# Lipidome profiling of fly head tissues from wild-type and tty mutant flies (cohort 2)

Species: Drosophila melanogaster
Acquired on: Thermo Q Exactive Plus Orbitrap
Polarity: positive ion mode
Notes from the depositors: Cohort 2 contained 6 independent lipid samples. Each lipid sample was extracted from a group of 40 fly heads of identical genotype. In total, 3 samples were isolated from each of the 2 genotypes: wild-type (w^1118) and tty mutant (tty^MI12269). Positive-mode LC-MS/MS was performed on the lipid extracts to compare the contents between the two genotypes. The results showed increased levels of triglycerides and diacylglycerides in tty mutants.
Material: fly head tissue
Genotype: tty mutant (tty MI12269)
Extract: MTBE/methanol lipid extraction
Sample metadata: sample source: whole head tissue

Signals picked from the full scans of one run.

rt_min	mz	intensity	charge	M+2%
9.72	957.593	3.4e5	1	-
9.72	354.271	3.0e5	-	-
9.72	827.551	2.2e5	-	-
9.72	628.498	2.0e5	-	-
9.72	534.806	1.8e5	-	-
9.72	433.233	1.5e5	-	-
9.73	374.302	1.0e6	-	-
9.73	1001.655	8.2e5	1	25
9.73	533.340	6.6e5	-	-
9.73	567.412	5.2e5	1	-
9.73	581.428	3.8e5	-	-
9.73	534.227	3.0e5	-	-
9.73	983.597	2.9e5	-	-
9.73	522.283	2.8e5	-	-
9.73	579.279	2.6e5	-	-
9.73	520.305	2.5e5	2	-
9.73	1030.681	2.1e5	-	-
9.73	480.640	2.1e5	-	-
9.73	424.434	2.0e5	-	-
9.73	1005.614	1.6e5	-	-
9.73	739.433	1.5e5	-	-
9.73	990.106	1.5e5	-	-
9.73	1033.664	1.3e5	2	-
9.74	338.159	2.7e5	-	-
9.74	587.355	2.6e5	-	-
9.74	1002.614	2.1e5	1	-
9.74	979.573	1.9e5	2	-
9.74	548.310	1.6e5	-	-
9.74	1024.135	1.6e5	-	-
9.74	1010.626	1.4e5	-	-
9.74	782.438	1.4e5	-	-
9.74	360.232	1.3e5	-	-
9.75	534.304	1.8e5	-	-
9.75	682.260	1.4e5	-	-
9.75	507.267	1.3e5	-	-
9.76	578.276	8.9e5	-	-
9.76	982.092	4.1e5	1	-
9.76	558.352	3.9e5	-	-
9.76	968.582	2.7e5	2	-
9.76	486.273	2.4e5	-	-
9.76	1011.636	2.2e5	1	-
9.76	518.255	1.7e5	-	-
9.76	491.794	1.6e5	-	-
9.76	1004.074	1.6e5	-	-
9.77	562.298	4.8e5	-	-
9.77	1004.576	3.5e5	-	-
9.77	1045.619	2.6e5	-	-
9.77	423.351	1.8e5	-	-
9.77	512.316	1.8e5	-	-
9.77	584.280	1.6e5	-	-
9.77	759.955	1.4e5	-	-
9.77	639.401	1.4e5	-	-
9.77	463.293	1.3e5	-	-
9.77	731.444	1.3e5	-	-
9.78	353.268	1.3e6	-	-
9.78	316.177	4.9e5	-	-
9.78	499.783	4.0e5	2	-
9.78	463.301	3.2e5	1	-
9.78	600.258	2.9e5	-	-
9.78	992.581	2.1e5	-	-
9.78	360.956	2.1e5	-	-
9.78	479.975	1.8e5	-	-
9.78	1026.557	1.6e5	-	-
9.78	351.001	1.3e5	-	-
9.78	327.241	2.5e5	-	-
9.78	1003.115	2.4e5	-	-
9.78	828.053	1.4e5	-	-
9.79	337.156	1.2e6	-	-
9.79	427.303	6.4e5	-	-
9.79	371.298	4.6e5	-	-
9.79	947.608	2.5e5	1	-
9.79	783.525	2.2e5	2	-
9.79	480.644	1.8e5	-	-
9.79	335.255	1.5e5	-	-
9.79	559.356	1.5e5	-	-
9.79	453.441	1.4e5	-	-
9.80	504.296	1.2e6	-	-
9.80	394.352	7.0e5	1	-
9.80	391.224	5.9e5	1	12
9.80	422.347	5.8e5	-	-
9.80	504.342	5.6e5	1	-
9.80	584.473	3.2e5	-	-
9.80	353.130	2.7e5	-	-
9.80	593.326	2.6e5	-	-
9.80	930.635	1.6e5	-	-
9.80	560.176	1.5e5	-	-
9.80	594.248	1.5e5	-	-
9.81	518.264	1.3e6	1	-
9.81	1003.573	5.7e5	-	-
9.81	491.292	2.9e5	-	-
9.81	993.082	2.0e5	2	-
9.81	479.970	1.3e5	-	-
9.82	499.281	4.7e5	-	-
9.82	399.308	4.3e5	-	-
9.82	730.494	2.6e5	2	-
9.82	540.246	1.4e5	-	-
9.83	559.173	3.7e5	-	-
9.83	752.506	2.5e5	2	-
9.83	483.363	2.3e5	-	-
9.83	366.139	2.0e5	-	-
9.83	708.480	1.9e5	-	-
9.83	582.432	1.6e5	-	-
9.83	452.321	1.5e5	-	-
9.84	653.495	4.4e5	1	-
9.84	379.237	4.2e5	-	-
9.84	1025.554	2.6e5	-	-
9.84	806.040	2.1e5	-	-
9.85	686.468	1.5e5	-	-
9.85	762.014	1.7e5	-	-
9.85	738.931	1.6e5	-	-
9.86	482.359	7.5e5	-	-
9.86	383.276	6.9e5	1	-
9.86	378.321	3.8e5	1	-
9.86	331.275	2.9e5	-	-
9.86	886.608	2.3e5	-	-
9.86	842.582	1.9e5	1	-
9.86	505.299	1.5e5	-	-
9.86	805.538	1.5e5	-	-
9.87	309.240	3.5e5	-	-
9.87	384.193	2.5e5	-	-
9.88	525.275	5.2e5	-	-
9.88	606.275	3.4e5	-	-
9.89	679.511	9.4e5	1	11
9.89	348.302	2.1e5	-	-
9.89	377.247	2.0e5	-	-
9.89	774.913	1.6e5	2	-
9.90	429.376	1.0e6	1	-
9.90	374.326	5.1e5	1	-
9.90	761.512	2.3e5	-	-
9.91	456.308	1.5e5	-	-
9.91	433.253	5.1e5	1	-
9.92	548.371	2.6e5	1	-
9.92	420.332	1.7e5	-	-
9.92	570.352	1.5e5	-	-
9.93	540.447	4.2e5	1	-
9.93	350.326	3.3e5	-	-
9.93	369.222	3.0e5	-	-
9.93	919.614	1.9e5	-	-
9.93	942.627	1.9e5	2	-
9.93	430.400	1.7e5	-	-
9.93	425.287	1.6e5	-	-
9.93	708.982	1.6e5	-	-
9.93	753.548	1.3e5	-	-
9.94	462.296	1.2e6	-	-
9.94	312.261	7.9e5	-	-
9.94	409.307	4.6e5	-	-
9.94	739.499	2.4e5	2	-
9.94	421.271	2.3e5	-	-
9.94	442.320	2.0e5	-	-
9.94	717.988	1.4e5	-	-
9.94	964.640	1.4e5	-	-
9.95	303.232	2.8e5	-	-
9.95	416.409	2.5e5	1	-
9.95	320.200	1.6e5	-	-
9.95	333.239	1.5e5	-	-
9.96	490.290	4.2e5	-	-
9.96	554.175	2.4e5	-	-
9.96	355.224	2.0e5	-	-
9.97	388.378	4.1e5	-	-
9.97	439.282	2.3e5	-	-
9.97	695.473	1.9e5	-	-
9.97	459.460	1.7e5	-	-
9.97	591.887	1.5e5	-	-
9.98	395.349	2.2e5	1	-
9.98	367.245	1.5e5	-	-
9.98	620.089	1.5e5	-	-
9.98	372.355	4.9e5	1	-
9.98	717.486	1.9e5	1	-
9.98	489.335	1.8e5	1	-
9.98	410.311	1.6e5	-	-
9.99	334.295	3.8e5	-	-
10.00	511.317	7.7e5	1	-
10.00	458.456	6.8e5	-	-
10.00	899.103	2.5e5	-	-
10.00	920.615	2.4e5	2	-
10.00	798.557	1.9e5	-	-
10.00	472.472	1.9e5	-	-
10.00	754.531	1.7e5	1	-
10.00	506.324	1.5e5	1	-
10.00	619.754	1.5e5	-	-
10.01	484.277	1.4e5	-	-
10.03	496.420	4.7e5	-	-
10.03	691.313	1.8e5	1	-
10.03	899.605	1.4e5	-	-
10.03	363.250	1.4e5	-	-
10.04	391.318	6.9e5	1	-
10.04	541.334	2.8e5	-	-
10.04	454.389	1.8e5	-	-
10.04	536.379	1.8e5	-	-
10.04	695.975	1.3e5	2	-
10.05	756.436	3.0e5	-	-
10.06	561.333	3.0e5	-	-
10.06	898.601	2.5e5	-	-
10.06	369.336	2.0e5	-	-
10.08	317.268	6.6e5	1	-
10.08	686.358	2.8e5	1	-
10.08	673.460	1.5e5	2	-
10.08	351.325	1.4e5	1	-
10.09	877.090	3.2e5	-	-
10.09	386.362	2.3e5	-	-
